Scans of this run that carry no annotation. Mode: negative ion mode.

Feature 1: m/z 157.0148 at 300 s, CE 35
157.0152  1000;
134.9723  27;
134.0224  86;
130.0401  67;
115.0291  21;
113.0962  17;
113.0598  25;
93.9593  18;
93.0527  591;
92.0493  143;
90.9701  199;
79.9799  65;
78.9722  36;
74.9925  43;
65.0134  25

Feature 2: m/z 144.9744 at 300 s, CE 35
118.0400  1000;
102.9245  140;
99.0803  289;
87.0439  485;
56.9946  245;
55.9028  134

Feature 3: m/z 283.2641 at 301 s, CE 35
283.2643  1000

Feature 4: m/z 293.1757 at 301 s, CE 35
293.1775  267;
236.1052  735;
221.1543  1000;
220.1464  409;
193.1601  23;
192.1150  62;
79.9561  26;
71.0127  54

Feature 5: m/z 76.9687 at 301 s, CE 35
76.9688  1000;
59.9841  36;
59.9661  28

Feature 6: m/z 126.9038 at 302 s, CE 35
126.9039  1000

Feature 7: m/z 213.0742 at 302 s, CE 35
213.0779  1000;
157.0152  24;
156.0114  14;
149.1155  118;
148.1123  14;
147.0998  70;
146.0964  10;
142.0041  53;
141.0005  34;
137.0463  15;
136.0427  28;
94.0367  6;
93.0527  26;
92.0493  32;
66.9648  6;
65.9684  17;
64.9690  211;
63.9612  99

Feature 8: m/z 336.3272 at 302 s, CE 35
336.3274  1000;
252.1399  16;
218.9643  78;
129.8344  14;
123.0055  19;
72.8787  18;
67.9835  17;
58.0286  50

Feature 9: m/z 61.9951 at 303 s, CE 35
61.9952  373;
61.9872  1000;
60.9920  6

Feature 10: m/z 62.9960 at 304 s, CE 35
62.9961  1000

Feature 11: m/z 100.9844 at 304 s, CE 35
83.0126  75;
73.0283  72;
57.0334  1000

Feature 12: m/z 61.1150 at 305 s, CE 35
60.9919  1000

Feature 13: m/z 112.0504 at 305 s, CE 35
112.0505  1000;
69.9340  10;
68.9945  73;
58.0286  10

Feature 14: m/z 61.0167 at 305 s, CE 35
60.9919  1000

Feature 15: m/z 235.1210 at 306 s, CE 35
235.1212  1000;
220.1469  26;
220.0975  51;
219.8753  16;
218.0944  141;
217.1104  45;
217.0864  39;
216.1025  19;
207.1383  38;
203.0706  10;
190.0992  31;
177.0914  343;
149.0962  12

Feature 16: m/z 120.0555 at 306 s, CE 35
120.0556  1000;
93.0334  81;
83.0805  58;
70.9412  60;
70.0382  56;
61.9872  87;
51.9189  48;
51.0457  51

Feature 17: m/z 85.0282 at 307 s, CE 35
85.0283  1000;
66.8063  41;
66.7050  42;
63.1401  45;
59.6816  50;
50.3537  47

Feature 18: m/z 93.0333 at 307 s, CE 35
93.0334  1000;
76.0206  6;
74.9896  10;
73.0103  41;
70.0541  6;
65.9973  9;
65.0385  17;
65.0133  23;
53.9467  6

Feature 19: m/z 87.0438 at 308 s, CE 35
87.0439  1000;
76.5674  11;
73.7493  11;
73.3543  12;
73.2349  11;
70.2652  12;
67.3672  15;
64.9400  11;
64.5817  12;
54.9868  10

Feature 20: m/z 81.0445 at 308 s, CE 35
81.0446  1000;
65.0133  199;
64.0181  55

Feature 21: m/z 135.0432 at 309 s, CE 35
135.0434  977;
108.0385  471;
108.0323  136;
107.0351  162;
107.0240  78;
93.0275  120;
93.0213  44;
92.0242  1000;
65.0133  21;
64.0181  46

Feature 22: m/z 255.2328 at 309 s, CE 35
255.2328  1000

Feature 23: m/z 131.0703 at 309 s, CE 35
131.0701  876;
104.8871  97;
91.0290  161;
89.0134  364;
87.0723  122;
85.0647  1000;
65.0134  318;
63.9827  109

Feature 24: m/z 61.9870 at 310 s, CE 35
61.9952  383;
61.9872  1000;
60.9919  7

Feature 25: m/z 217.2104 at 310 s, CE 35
202.8656  896;
183.1262  1000;
131.9520  880;
101.8719  968;
101.0233  949;
85.9848  909

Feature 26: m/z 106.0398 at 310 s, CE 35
106.0399  1000;
98.8888  5;
79.0288  6;
65.0133  148;
64.0181  120;
60.0435  7;
59.9953  6;
57.0009  5

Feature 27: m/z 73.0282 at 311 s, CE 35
73.0283  1000

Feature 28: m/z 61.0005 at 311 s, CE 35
60.9919  1000

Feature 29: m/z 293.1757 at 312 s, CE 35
293.1777  254;
236.1052  781;
221.1544  1000;
220.1465  385;
193.1595  29;
192.1148  49;
96.9589  21;
71.0126  68

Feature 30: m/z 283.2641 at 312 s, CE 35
283.2643  1000

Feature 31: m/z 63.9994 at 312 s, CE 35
63.9995  1000;
61.4617  25;
57.8780  31;
50.9619  24

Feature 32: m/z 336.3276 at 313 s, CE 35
336.3274  1000;
307.9466  17;
220.0090  65;
219.8793  17;
105.0768  19;
72.9834  19;
72.9489  21;
70.0250  16;
58.0286  46

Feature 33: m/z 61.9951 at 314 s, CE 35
61.9952  394;
61.9872  1000

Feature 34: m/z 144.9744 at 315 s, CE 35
118.0401  1000;
101.0598  103;
99.0803  174;
87.0855  113;
87.0438  187;
65.9388  110;
57.9460  95;
56.9947  107

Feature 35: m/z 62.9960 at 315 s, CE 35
62.9961  1000;
60.9919  6

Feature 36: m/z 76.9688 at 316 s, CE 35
76.9688  1000;
59.9841  26;
59.9661  27

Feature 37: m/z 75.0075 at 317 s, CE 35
75.0075  1000;
72.5646  41;
72.5499  44;
63.2644  38;
60.1024  38;
59.9676  37;
59.9661  179;
54.8914  32;
53.7864  31;
50.6693  36

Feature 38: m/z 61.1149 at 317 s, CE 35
60.9919  1000

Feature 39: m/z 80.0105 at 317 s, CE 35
75.0869  718;
63.9612  936;
61.9693  1000

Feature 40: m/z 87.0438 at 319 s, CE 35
87.0439  1000;
82.3973  14;
79.9990  10;
74.2087  11;
70.1109  11;
67.2174  15

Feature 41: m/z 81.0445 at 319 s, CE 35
81.0446  1000;
65.0133  193;
64.0181  54

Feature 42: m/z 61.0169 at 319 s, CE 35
60.9919  1000

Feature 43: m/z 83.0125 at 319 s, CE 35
83.0126  1000;
71.0126  43;
55.0177  328

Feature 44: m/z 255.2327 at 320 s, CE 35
255.2329  1000

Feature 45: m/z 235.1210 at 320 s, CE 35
235.1211  1000;
220.1467  28;
220.0975  45;
218.0944  142;
217.1103  44;
217.0866  46;
216.1024  17;
207.1388  27;
203.0708  13;
190.0994  25;
177.0913  335;
149.0964  8;
134.0361  8

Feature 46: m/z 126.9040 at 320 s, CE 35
126.9040  1000;
122.8479  10;
121.0331  13;
120.9644  10;
119.1195  11;
86.9476  12;
86.9175  14

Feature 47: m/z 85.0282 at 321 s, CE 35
85.0283  1000;
66.9949  46;
62.0288  50

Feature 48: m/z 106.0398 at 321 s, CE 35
106.0399  1000;
79.0288  9;
65.0133  150;
64.0181  121;
63.9467  9;
63.9183  6;
59.9953  22

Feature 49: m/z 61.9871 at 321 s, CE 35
61.9952  398;
61.9872  1000;
60.9919  6

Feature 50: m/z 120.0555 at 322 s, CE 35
120.0557  1000;
62.0077  34;
61.9872  61

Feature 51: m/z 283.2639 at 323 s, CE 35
283.2643  1000

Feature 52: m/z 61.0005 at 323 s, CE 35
60.9919  1000

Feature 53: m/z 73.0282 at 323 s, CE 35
73.0283  1000;
72.9919  5

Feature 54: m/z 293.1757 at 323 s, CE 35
293.1777  284;
236.1051  843;
221.1543  1000;
220.1465  454;
218.2629  25;
218.2507  39;
218.0946  27;
193.1590  24;
192.1147  57;
79.9561  26;
71.0126  88;
61.9870  24

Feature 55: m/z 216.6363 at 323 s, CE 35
125.5577  888;
109.3679  731;
103.1852  770;
83.7607  793;
79.4693  1000;
73.1319  874;
72.3700  876;
64.4363  807;
53.1163  847;
52.1014  835;
51.6666  871

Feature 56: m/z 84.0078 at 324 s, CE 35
76.3220  1000;
75.7048  869;
61.4617  861

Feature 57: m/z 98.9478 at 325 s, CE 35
98.9479  1000;
96.9762  5;
88.8865  5;
82.9529  25

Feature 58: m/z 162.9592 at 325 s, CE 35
162.9595  106;
156.0099  23;
141.8941  20;
140.9772  247;
136.0500  41;
135.0440  28;
123.0053  159;
122.9665  445;
121.0510  146;
120.0437  29;
118.9915  31;
100.9844  23;
85.8775  20;
82.0398  42;
66.0084  25;
61.9871  38;
56.9946  1000

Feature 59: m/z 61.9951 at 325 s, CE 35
61.9952  392;
61.9872  1000

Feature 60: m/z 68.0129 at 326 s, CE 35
68.0130  1000;
65.9973  21;
60.5133  18;
50.0024  297

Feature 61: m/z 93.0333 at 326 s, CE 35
93.0334  1000;
76.9866  8;
75.9585  7;
74.9895  12;
73.0103  37;
65.0385  14;
65.0133  17

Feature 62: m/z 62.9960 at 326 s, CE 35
62.9961  1000;
60.9919  6

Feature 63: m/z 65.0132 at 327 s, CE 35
65.0133  1000;
64.9691  22;
64.0055  21

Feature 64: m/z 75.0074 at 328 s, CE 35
75.0075  1000;
72.5388  39;
69.5943  40;
69.4434  37;
66.6629  44;
61.4249  43;
59.9660  219;
59.1677  40;
58.1092  35;
57.0643  36;
55.8460  38;
51.9774  33

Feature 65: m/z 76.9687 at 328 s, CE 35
76.9688  1000;
59.9841  15;
59.9661  33

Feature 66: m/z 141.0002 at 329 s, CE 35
141.0006  222;
115.0240  153;
93.0334  79;
90.9926  65;
74.9926  1000;
63.9612  360;
50.9723  53

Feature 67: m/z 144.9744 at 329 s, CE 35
118.0399  1000;
99.0801  195;
87.0437  180;
81.8813  159;
55.9852  130

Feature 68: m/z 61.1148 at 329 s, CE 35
60.9919  1000

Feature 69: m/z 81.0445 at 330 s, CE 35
81.0446  1000;
65.0133  177;
64.0180  56

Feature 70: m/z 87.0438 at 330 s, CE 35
87.0439  1000;
79.2809  15;
75.7948  14;
75.2335  12;
69.3285  13;
64.3545  14;
62.5454  13;
61.3632  13;
56.9347  13;
54.8731  14;
53.5839  13;
51.6484  12;
50.2464  13

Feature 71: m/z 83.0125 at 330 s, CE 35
83.0126  1000;
71.0126  43;
63.9016  13;
55.0177  383

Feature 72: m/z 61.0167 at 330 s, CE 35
60.9919  1000

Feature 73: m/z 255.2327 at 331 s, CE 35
255.2329  1000

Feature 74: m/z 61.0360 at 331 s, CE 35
60.9919  1000

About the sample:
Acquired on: Q Exactive
Material: standard mix of compounds in water
Method: HILIC negative mode DDA
Run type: standard
Sample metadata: sample source: Standards; chromatography: HILIC; SeQuant ZIC- pHILIC (150 x 2.1mm,5um)
Study: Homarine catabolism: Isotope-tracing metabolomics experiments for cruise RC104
